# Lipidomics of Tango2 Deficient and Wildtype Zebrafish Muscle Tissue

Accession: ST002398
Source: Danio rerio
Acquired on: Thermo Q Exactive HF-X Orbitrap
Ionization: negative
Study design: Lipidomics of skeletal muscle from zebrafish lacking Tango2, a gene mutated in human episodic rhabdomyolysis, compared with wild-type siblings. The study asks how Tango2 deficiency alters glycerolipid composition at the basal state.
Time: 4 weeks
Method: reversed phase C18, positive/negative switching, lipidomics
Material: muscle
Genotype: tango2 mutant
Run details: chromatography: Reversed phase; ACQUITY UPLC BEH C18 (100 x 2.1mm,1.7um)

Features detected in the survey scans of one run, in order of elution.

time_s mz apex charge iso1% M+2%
587 733.504 9.2e5 - - -
587 847.538 8.4e5 - - -
587 847.489 7.0e5 - - -
589 1578.056 1.2e6 1 68 -
589 860.584 1.2e6 - - -
589 862.438 9.9e5 - - -
589 908.440 9.8e5 - - -
589 946.620 8.8e5 - - -
589 843.596 8.6e5 - - -
589 1569.076 7.7e5 - - -
589 820.471 7.1e5 - - -
589 935.570 6.4e5 - - -
589 880.515 5.2e5 - - -
589 515.519 5.0e5 - - -
589 784.551 4.9e5 - - -
589 561.525 4.7e5 - - -
589 782.498 3.7e5 - - -
589 411.007 3.6e5 - - -
590 1532.080 1.2e6 - - -
590 508.475 1.1e6 - - -
590 723.500 9.0e5 - - -
590 907.436 8.1e5 - - -
590 746.579 6.9e5 - - -
590 749.517 6.6e5 - - -
590 452.279 5.1e5 - - -
590 781.561 4.4e5 - - -
590 535.794 4.3e5 - - -
590 431.012 4.2e5 - - -
590 245.080 3.4e5 - - -
590 266.987 3.4e5 - - -
591 844.575 1.3e6 - - -
591 1141.847 8.1e5 - - -
591 975.461 6.6e5 - - -
591 633.584 5.1e5 - - -
591 367.018 3.9e5 - - -
592 1585.122 1.3e6 - - -
592 1559.104 1.1e6 - - -
592 1635.142 9.9e5 1 62 -
592 843.555 9.0e5 - - -
592 1508.086 7.2e5 - - -
